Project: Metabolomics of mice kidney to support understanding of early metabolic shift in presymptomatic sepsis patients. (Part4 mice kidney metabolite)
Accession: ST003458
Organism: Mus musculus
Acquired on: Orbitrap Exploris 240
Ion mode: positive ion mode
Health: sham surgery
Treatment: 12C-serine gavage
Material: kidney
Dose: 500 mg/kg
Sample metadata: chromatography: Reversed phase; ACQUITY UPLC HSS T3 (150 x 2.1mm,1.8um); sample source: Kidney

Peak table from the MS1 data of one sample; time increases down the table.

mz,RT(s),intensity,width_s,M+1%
507.309,368,9.5e5,3,52
225.121,368,7.8e5,5,-
348.177,368,4.7e5,3,-
331.198,368,3.2e5,4,-
313.186,368,2.8e5,3,-
222.149,368,2.8e5,3,-
322.176,368,2.4e5,3,-
285.124,368,2.4e5,3,-
158.118,368,2.1e5,6,-
670.354,368,2.1e5,3,-
203.139,368,1.8e6,3,-
276.134,368,1.1e6,3,13
640.839,368,1.1e6,3,75
414.236,368,8.1e5,3,82
401.251,368,6.9e5,3,-
556.831,368,6.8e5,3,-
830.393,368,4.2e5,3,-
600.857,368,4.2e5,3,-
616.367,368,3.0e5,3,-
629.335,368,2.3e5,3,-
751.754,368,2.2e5,3,-
410.192,368,2.0e5,3,-
886.855,368,1.9e5,3,-
508.275,369,1.1e6,3,27
227.079,369,1.0e6,3,-
474.293,369,8.3e5,3,-
314.181,369,8.1e5,3,-
352.187,369,7.9e5,3,-
297.154,369,6.7e5,3,-
146.060,369,6.5e5,3,-
677.390,369,6.2e5,3,115
563.796,369,5.7e5,3,52
698.731,369,5.4e5,3,108
433.243,369,4.9e5,3,46
487.240,369,4.8e5,3,-
132.102,369,4.8e5,4,-
508.544,369,4.5e5,3,-
302.207,369,4.2e5,3,-
830.194,369,3.8e5,3,-
374.169,369,3.8e5,5,-
520.317,369,3.5e5,3,-
190.107,369,3.0e5,3,-
690.888,369,2.8e5,5,-
622.666,369,2.7e5,3,-
585.293,369,2.6e5,3,-
262.119,369,2.5e5,3,-
172.097,369,2.2e5,4,-
525.272,369,2.1e5,3,-
253.152,370,1.8e6,3,12
417.235,370,1.3e6,3,39
328.732,370,7.6e5,3,-
387.296,370,7.0e5,3,-
461.334,370,6.6e5,3,31
554.797,370,5.9e5,3,79
130.086,370,4.3e5,4,-
405.217,370,4.2e5,3,-
72.081,370,3.9e5,3,-
483.315,370,3.7e5,2,-
690.637,370,3.3e5,3,-
669.148,370,3.2e5,3,-
400.201,370,3.2e5,3,-
241.658,370,3.0e5,3,-
283.129,370,2.8e5,3,-
528.278,370,2.7e5,3,-
570.311,370,2.5e5,4,-
419.244,370,2.4e5,3,-
185.165,370,2.2e5,5,-
359.229,370,2.1e5,3,-
269.126,370,2.0e5,5,-
478.245,370,2.0e5,3,81
668.646,370,2.0e5,3,-
891.191,370,1.9e5,3,112
368.229,370,1.3e6,3,-
269.147,370,8.4e5,3,-
312.153,370,6.6e5,3,-
290.171,370,5.9e5,5,-
450.287,370,5.6e5,3,-
415.748,370,5.4e5,2,39
514.317,370,4.9e5,3,-
199.058,370,4.9e5,5,-
621.058,370,4.8e5,3,-
827.408,370,4.4e5,3,196
535.796,370,4.3e5,3,70
370.200,370,3.9e5,3,-
620.807,370,3.1e5,2,-
134.081,370,2.9e5,3,-
445.636,370,2.7e5,7,74
251.137,370,2.7e5,4,-
201.123,370,2.7e5,3,-
711.407,370,2.5e5,3,-
404.222,370,1.9e5,7,-
117.055,371,1.3e6,4,-
475.251,371,8.0e5,3,-
497.233,371,7.9e5,3,28
541.650,371,6.7e5,3,113
192.069,371,5.3e5,3,-
400.735,371,4.8e5,3,-
144.065,371,4.1e5,3,-
209.138,371,3.5e5,3,-
786.780,371,2.2e5,3,-
166.086,372,1.8e6,3,-
289.116,372,1.2e6,4,14
259.105,372,1.1e6,3,-
439.267,372,5.3e5,3,-
393.727,372,4.7e5,3,-
820.438,372,4.2e5,3,126
647.344,372,4.0e5,3,-
382.227,372,3.9e5,3,-
615.831,372,3.8e5,3,-
615.580,372,3.2e5,3,106
374.872,372,2.5e5,3,-
120.081,372,2.4e5,3,-
432.246,372,1.9e5,3,-
158.027,372,1.8e5,323,-
243.134,372,9.1e5,3,-
389.239,372,5.4e5,3,-
261.145,372,5.0e5,2,-
569.312,372,4.9e5,3,-
411.222,372,4.5e5,3,-
594.847,372,4.5e5,3,57
391.237,372,4.1e5,2,-
373.245,372,3.9e5,5,-
693.832,372,3.8e5,3,87
282.143,372,3.5e5,3,-
735.402,372,3.2e5,3,-
643.969,372,3.0e5,3,-
326.169,372,2.9e5,5,-
692.918,372,2.9e5,3,-
171.114,372,2.8e5,3,-
621.766,373,1.3e6,3,56
300.700,373,1.2e6,3,51
472.240,373,7.2e5,3,26
265.122,373,6.7e5,3,-
593.345,373,6.4e5,3,94
371.229,373,5.8e5,3,-
83.049,373,5.5e5,3,-
462.890,373,4.7e5,3,73
584.377,373,3.3e5,2,-
612.352,373,3.3e5,3,104
190.050,373,3.1e5,3,-
374.238,373,2.5e5,4,-
583.641,373,2.3e5,3,128
607.676,373,2.2e5,2,100
494.223,373,1.9e5,3,-
549.986,374,1.2e6,3,98
647.397,374,9.4e5,3,92
632.858,374,7.7e5,3,-
632.608,374,6.8e5,3,98
843.141,374,6.5e5,3,138
520.784,374,6.0e5,3,43
576.318,374,5.5e5,2,-
160.097,374,4.9e5,3,-
743.180,374,4.8e5,3,47
233.150,374,4.6e5,3,-
459.264,374,3.8e5,3,68
357.729,374,3.2e5,3,-
742.929,374,2.8e5,3,138
559.321,374,2.8e5,3,-
135.102,374,2.7e5,3,-
633.359,374,2.6e5,3,-
824.475,374,2.6e5,3,109
618.856,374,2.4e5,4,73
338.171,374,2.2e5,3,-
503.282,374,1.9e5,3,-
147.076,374,1.7e6,3,-
415.261,374,1.3e6,3,37
288.155,374,1.1e6,3,-
310.138,374,9.1e5,3,-
607.865,374,7.4e5,3,-
324.156,374,7.4e5,3,-
346.138,374,6.0e5,3,-
304.187,374,4.8e5,5,-
360.202,374,4.7e5,3,-
312.153,374,4.5e5,3,-
284.081,374,3.4e5,3,-
290.171,374,3.2e5,3,-
772.093,374,1.8e5,3,-
579.321,374,1.8e5,3,-
314.208,375,1.6e6,3,-
387.297,375,7.7e5,3,-
657.976,375,7.0e5,3,-
658.177,375,6.4e5,3,-
657.776,375,4.7e5,3,-
658.377,375,4.4e5,3,-
317.111,375,4.0e5,3,-
822.469,375,3.9e5,3,-
372.186,375,3.8e5,3,-
332.182,375,3.2e5,5,-
822.218,375,3.0e5,3,77
548.481,375,2.8e5,3,63
821.968,375,2.3e5,3,-
548.648,375,2.2e5,3,-
348.213,375,2.0e5,4,-
600.278,375,2.0e5,3,-
396.179,375,1.9e5,5,-
658.578,375,1.9e5,3,-
754.426,375,1.8e5,3,-
370.195,375,1.7e5,5,-
274.176,376,1.8e6,3,-
296.158,376,1.5e6,3,-
